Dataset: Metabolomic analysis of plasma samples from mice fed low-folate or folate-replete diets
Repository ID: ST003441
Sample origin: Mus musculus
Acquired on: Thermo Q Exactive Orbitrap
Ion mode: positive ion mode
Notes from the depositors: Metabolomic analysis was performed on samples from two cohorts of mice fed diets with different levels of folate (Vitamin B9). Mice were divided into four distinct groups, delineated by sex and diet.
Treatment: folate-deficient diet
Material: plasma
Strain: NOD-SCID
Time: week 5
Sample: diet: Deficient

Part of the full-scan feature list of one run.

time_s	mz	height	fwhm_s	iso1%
854	253.096	1.0e5	25	-
854	175.178	9.9e4	8	-
854	208.191	7.3e4	8	-
857	175.058	1.2e5	21	-
857	144.066	1.0e5	220	-
858	976.640	9.6e4	11	-
858	175.090	9.2e4	81	-
858	434.334	6.9e4	67	-
860	121.028	6.9e4	77	-
865	845.248	8.1e4	15	-
869	80.049	6.9e4	16	-
869	84.044	6.4e4	12	-
871	141.051	1.1e5	208	-
871	849.339	7.7e4	9	-
871	275.091	6.0e4	33	-
875	189.135	3.3e5	19	-
875	931.235	7.4e4	10	-
877	659.377	7.2e4	13	-
878	673.229	4.8e5	117	-
881	172.152	7.1e4	55	-
881	208.191	6.9e4	15	-
882	674.231	1.7e5	103	-
882	220.925	7.2e4	51	-
885	219.174	6.4e4	33	-
886	74.060	6.5e4	12	-
887	138.055	2.7e5	120	-
887	171.138	6.7e4	44	-
888	142.948	8.7e4	213	-
888	877.335	7.2e4	10	-
896	351.937	6.6e4	46	-
897	139.018	8.2e4	205	-
898	219.195	6.7e4	26	-
902	173.117	7.2e4	21	-
902	136.062	6.1e4	44	-
903	149.060	7.4e4	56	-
904	100.024	6.4e4	24	-
904	447.346	6.3e4	15	-
905	290.087	1.8e5	102	-
905	391.960	1.4e5	137	-
905	235.913	1.0e5	47	-
905	311.944	6.7e4	33	-
908	190.050	7.2e4	51	-
909	128.071	6.4e4	34	-
910	275.091	6.8e4	66	-
914	308.098	6.5e4	30	-
915	212.013	7.4e4	61	-
915	162.076	6.7e4	37	-
916	130.159	6.0e4	16	-
917	973.114	1.5e5	6	-
917	318.938	1.0e5	79	-
920	447.346	7.1e4	24	-
920	208.191	6.7e4	24	-
922	84.044	6.5e4	43	-
922	218.936	6.5e4	15	-
925	217.107	7.6e4	102	-
927	744.490	1.2e5	10	-
928	220.925	6.1e4	16	-
930	653.563	8.8e4	16	-
930	100.024	6.4e4	136	-
931	277.199	6.9e4	11	-
932	212.176	8.5e4	60	-
933	173.117	7.2e4	15	-
938	452.880	7.6e4	13	-
938	760.581	7.5e4	6	-
942	212.175	8.6e4	13	-
944	284.870	2.4e5	19	-
944	758.566	7.4e4	15	-
947	257.933	6.8e5	18	-
947	262.888	4.7e5	17	-
949	337.899	2.3e5	15	-
950	306.852	8.4e4	16	-
953	342.854	9.4e4	19	-
953	212.011	8.2e4	5	-
953	178.123	6.9e4	18	-
954	212.178	1.2e5	23	-
954	162.076	7.1e4	51	-
955	434.334	6.9e4	32	-
955	220.925	6.5e4	9	-
958	710.737	1.1e5	7	-
958	156.138	7.1e4	7	-
958	218.936	7.0e4	11	-
958	207.124	6.6e4	19	-
960	400.243	1.5e5	253	-
960	744.631	1.4e5	19	-
960	84.044	7.5e4	22	-
960	240.142	7.3e4	52	-
960	122.006	7.2e4	67	-
961	274.931	1.3e5	44	-
961	400.887	1.0e5	203	-
962	212.014	1.2e5	40	-
962	82.014	9.8e4	281	-
966	172.116	1.3e5	171	-
967	145.985	9.9e4	175	-
968	396.915	1.5e5	176	-
968	219.195	6.4e4	12	-
971	261.121	1.5e5	153	-
972	304.899	1.1e5	199	-
972	447.346	6.7e4	30	-
972	109.076	6.3e4	28	-
973	97.991	1.3e5	298	-
973	382.876	1.3e5	147	-
973	100.076	1.2e5	297	-
973	198.112	6.6e4	17	-
975	165.088	1.1e5	140	-
976	744.584	7.0e4	12	-
977	744.679	1.6e5	7	-
978	275.091	6.8e4	16	-
981	142.086	7.7e4	131	-
981	207.124	7.1e4	7	-
982	822.906	1.1e5	15	-
982	744.631	8.6e4	11	-
982	274.057	6.1e4	30	-
983	96.957	6.5e4	53	-
984	322.910	8.6e4	204	-
985	318.938	1.0e5	90	-
985	313.983	6.3e4	13	-
985	170.117	6.2e4	18	-
987	212.014	1.4e5	55	-
987	233.967	8.0e4	142	-
990	213.123	6.4e4	21	-
992	208.191	7.4e4	27	-
992	708.417	6.9e4	11	-
993	331.001	6.8e4	8	-
993	199.169	6.4e4	64	-
994	163.075	6.8e4	47	-
995	104.071	3.7e5	151	-
995	133.097	6.2e4	32	-
996	212.081	1.0e5	8	-
996	311.944	9.7e4	141	-
998	352.909	8.6e4	120	-
999	84.044	7.5e4	24	-
1000	296.926	6.5e4	7	-
1001	122.006	7.3e4	30	-
1002	230.140	2.9e5	333	-
1002	212.175	1.2e5	23	-
1002	162.076	6.9e4	26	-
1004	125.071	6.0e5	326	-
1004	156.077	2.9e5	155	-
1005	193.095	2.0e5	106	-
1005	190.050	7.6e4	11	-
1006	351.937	1.1e5	108	-
1006	452.880	9.0e4	112	-
1006	447.346	6.1e4	8	-
1007	213.094	2.0e5	159	-
1007	375.937	9.2e4	192	-
1007	744.534	9.0e4	12	-
1007	212.078	6.5e4	18	-
1009	209.069	6.9e4	78	-
1009	212.112	6.3e4	19	-
1010	352.921	9.0e4	102	-
1010	378.900	6.8e4	15	-
1011	212.081	1.0e5	36	-
1011	172.152	7.9e4	161	-
1011	744.725	7.1e4	7	-
1012	110.071	6.2e4	15	-
1012	156.138	6.0e4	23	-
1013	212.087	2.9e5	145	-
1013	198.001	8.9e4	174	-
1015	194.118	2.5e5	165	-
1015	149.060	8.3e4	151	-
1015	434.334	6.8e4	32	-
1015	161.096	6.7e4	32	-
1016	214.099	3.3e5	151	-
1016	212.084	3.2e5	163	-
1016	233.915	2.8e5	139	-
1016	212.109	1.6e5	87	-
1016	140.118	8.6e4	132	-
1016	421.173	6.4e4	8	-
1017	162.076	7.4e4	56	-
1018	168.069	3.6e5	67	-
1018	217.107	9.4e4	112	-
1018	178.123	6.3e4	29	-
1019	279.159	2.2e5	507	-
1019	278.903	8.6e4	194	-
1022	251.000	6.1e4	27	-
1023	219.174	8.3e4	100	-
1026	212.103	2.6e5	52	-
1026	251.054	1.6e5	115	-
1026	218.936	7.3e4	87	-
1030	168.138	1.8e5	150	-
1032	212.016	1.1e5	7	-
1032	212.112	7.3e4	38	-
1034	189.113	1.1e5	277	-
1034	163.075	8.3e4	40	-
1034	171.138	7.8e4	96	-
1034	219.195	7.2e4	15	-
1035	125.107	7.6e4	140	-
1035	128.082	6.1e4	41	-
1038	744.679	7.1e4	7	-
1039	113.071	8.5e4	144	-
1039	207.124	6.4e4	81	-
1040	274.944	9.2e4	80	-
1040	120.972	6.9e4	17	-
1041	244.933	9.4e4	108	-
1041	128.071	8.0e4	147	-
1041	84.044	6.9e4	56	-
1044	173.137	7.7e4	138	-
1044	421.173	6.5e4	40	-
1045	136.950	7.8e4	52	-
1045	300.885	6.6e4	35	-
1045	441.297	6.4e4	9	-
1046	235.913	2.4e5	138	-
1046	252.048	1.8e5	102	-
1046	212.016	1.1e5	5	-
1046	297.960	7.1e4	56	-
1046	404.858	7.0e4	17	-
1047	173.117	1.1e5	121	-
1047	438.841	7.1e4	29	-
1047	422.868	7.0e4	32	-
1049	276.195	3.4e5	206	-
1049	203.053	6.3e4	17	-
1050	212.106	3.1e5	157	-
1050	257.149	1.3e5	147	-
1050	162.929	1.3e5	87	-
1050	86.060	1.2e5	210	-
1050	139.050	1.1e5	160	-
1050	199.169	9.9e4	59	-
1050	195.123	6.5e4	11	-
1050	251.000	6.4e4	30	-
1051	241.154	1.3e5	148	-
1051	205.086	1.1e5	238	-
1051	164.930	1.0e5	87	-
1051	109.076	6.8e4	80	-
1052	137.096	6.6e4	19	-
1053	237.911	7.0e4	32	-
1055	445.164	2.6e5	96	-
1055	143.040	1.6e5	141	-
1055	296.926	1.1e5	47	-
1055	212.081	1.1e5	40	-
1055	215.223	7.3e4	22	-
1055	290.087	6.8e4	34	-
1056	194.085	3.2e5	140	-
1056	374.903	1.9e5	85	-
1056	226.180	8.4e4	208	-
1056	170.117	6.6e4	42	-
1057	190.050	6.9e4	54	-
1058	277.199	7.3e4	125	-
1060	186.944	2.5e5	44	-
1060	202.922	2.2e5	50	-
1060	266.914	8.5e4	35	-
1060	344.892	7.0e4	39	-
1061	308.886	9.4e4	10	-
1061	186.912	8.0e4	21	-
1061	202.934	8.0e4	17	-
1061	331.002	6.1e4	18	-
1062	292.908	1.7e5	10	-
1062	226.937	1.6e5	21	-
1062	290.884	1.5e5	8	-
1062	250.891	1.4e5	15	-
1062	268.893	1.4e5	19	-
1062	226.904	7.4e4	7	-
1062	119.090	6.7e4	70	-
1063	358.880	1.0e5	7	-
1063	356.855	1.0e5	5	-
1063	374.856	9.8e4	7	-
1063	398.872	9.3e4	6	-
1063	464.843	9.3e4	7	-
1063	129.139	6.6e4	28	-
1064	405.199	3.7e5	104	22
1064	396.848	6.6e4	7	-
1066	228.007	8.4e4	10	-
1067	316.188	1.1e5	19	-
1067	462.146	9.5e4	227	-
1068	202.180	2.2e5	286	-
1070	105.954	9.6e4	272	-
1070	136.062	9.3e4	129	-
1072	194.115	3.6e5	31	-
1072	208.191	7.7e4	75	-
1073	192.167	2.2e5	502	-
1073	729.792	1.9e5	23	-
1073	136.022	1.8e5	442	-
1073	166.097	1.7e5	299	-
1073	939.748	9.7e4	9	-
1073	74.060	8.7e4	151	-
1073	434.334	7.0e4	33	-
1074	128.945	3.4e5	17	-
1074	128.963	2.9e5	15	-
1074	131.107	1.7e5	366	-
1074	146.165	1.5e5	175	-
1074	290.269	1.3e5	270	-
1074	908.744	1.3e5	10	-
1075	128.916	6.0e5	13	-
1075	866.757	1.6e5	9	-
1075	317.996	1.5e5	20	-
1075	771.781	1.5e5	23	-
1075	762.762	1.1e5	8	-
1076	738.810	5.3e5	20	-
1076	707.809	3.1e5	13	-
1076	678.768	2.7e5	28	-
1076	488.839	2.7e5	15	-
1076	709.782	2.5e5	16	-
1076	128.964	2.3e5	15	-
1076	274.922	1.9e5	16	-
1076	817.719	1.7e5	20	-
1076	123.964	1.6e5	249	-
1076	976.664	1.4e5	21	-
1076	559.855	1.2e5	7	-
1076	130.159	1.0e5	78	-
1077	632.846	7.1e5	13	-
1077	720.773	4.9e5	19	-
1077	711.754	4.4e5	15	-
1077	179.065	3.8e5	19	-
1077	623.827	3.3e5	19	-
1077	561.828	2.6e5	16	-
1077	572.804	2.5e5	25	-
1077	826.738	2.5e5	16	-
1077	464.857	2.2e5	10	-
1077	121.966	2.1e5	275	-
1077	528.856	2.0e5	12	-
1077	687.800	2.0e5	23	-
1077	656.801	2.0e5	27	-
1077	875.773	1.9e5	21	-
1077	685.827	1.6e5	23	-
1077	824.764	1.6e5	17	-
1077	413.265	1.5e5	21	-
1077	84.963	1.5e5	14	-
1077	199.180	1.2e5	145	-
1077	208.933	9.7e4	8	-
1077	290.884	9.6e4	6	-
1079	548.865	7.5e5	13	-
1079	212.936	7.5e5	15	-
1079	764.736	6.7e5	21	-
1079	698.791	6.7e5	13	-
1079	499.827	5.1e5	12	-
1079	698.764	5.1e5	15	-
1079	435.855	4.9e5	13	-
1079	822.792	4.5e5	12	-
1079	526.883	4.4e5	14	-
1079	906.774	3.7e5	13	-
1079	581.837	3.7e5	13	-
1079	539.847	3.5e5	15	-
1079	466.856	3.3e5	8	-
1079	213.109	3.1e5	15	-
1079	696.819	2.9e5	14	-
1079	800.809	2.8e5	12	-
1079	634.819	2.8e5	14	-
1079	393.863	2.7e5	12	-
1079	844.772	2.6e5	20	-
1079	884.791	2.5e5	13	-
1079	718.801	2.3e5	15	-
1079	643.837	2.1e5	19	-
1079	917.764	2.0e5	20	-
1079	864.783	1.9e5	22	-
1079	447.347	1.9e5	15	-
1079	897.754	1.8e5	23	-
1079	950.737	1.8e5	16	-
1079	813.773	1.8e5	23	-
1079	477.846	1.7e5	15	-
1079	123.055	1.6e5	337	-
1079	667.792	1.6e5	28	-
1079	158.087	1.5e5	19	-
1079	694.845	1.5e5	14	-
1079	268.893	1.2e5	20	-
1079	689.773	1.1e5	9	-
1080	398.884	5.4e5	15	-
1080	716.828	4.5e5	15	-
1080	804.756	4.4e5	13	-
1080	782.773	4.0e5	16	-
1080	519.839	3.9e5	13	-
1080	466.841	3.7e5	16	-
1080	550.838	3.6e5	16	-
1080	742.755	3.0e5	16	-
1080	603.819	2.8e5	16	-
1080	928.755	2.6e5	19	-
1080	645.810	2.5e5	12	-
1080	968.773	2.5e5	13	-
1080	169.980	2.1e5	15	-
1080	870.700	2.1e5	15	-
1080	751.772	1.6e5	9	-
1080	727.819	1.4e5	21	-
1080	833.783	1.4e5	28	-
1080	837.720	1.4e5	23	-
1080	173.154	1.3e5	366	-
1080	292.920	1.2e5	12	-
1080	910.721	1.1e5	20	-
1081	413.859	3.5e5	10	-
1081	760.791	3.3e5	16	-
1081	128.944	2.9e5	13	-
1081	731.751	2.7e5	26	-
1081	497.855	2.5e5	14	-
1081	594.802	2.3e5	12	-
1081	780.800	2.0e5	26	-
1081	791.790	1.9e5	21	-
1081	769.808	1.4e5	19	-
1081	234.933	1.2e5	8	-
1081	274.788	1.0e5	7	-
1082	676.809	7.1e5	16	-
1082	128.947	5.1e5	17	-
1082	605.792	4.8e5	26	-
1082	171.099	3.7e5	20	-
1082	541.819	3.6e5	23	-
1082	612.836	3.1e5	10	-
1082	234.927	2.5e5	16	-
1082	784.733	2.3e5	14	-
1082	802.782	2.2e5	21	-
1082	583.810	2.1e5	25	-
1082	990.756	1.9e5	14	-
1082	659.777	1.8e5	14	-
1082	954.682	1.7e5	26	-
1082	601.846	1.6e5	20	-
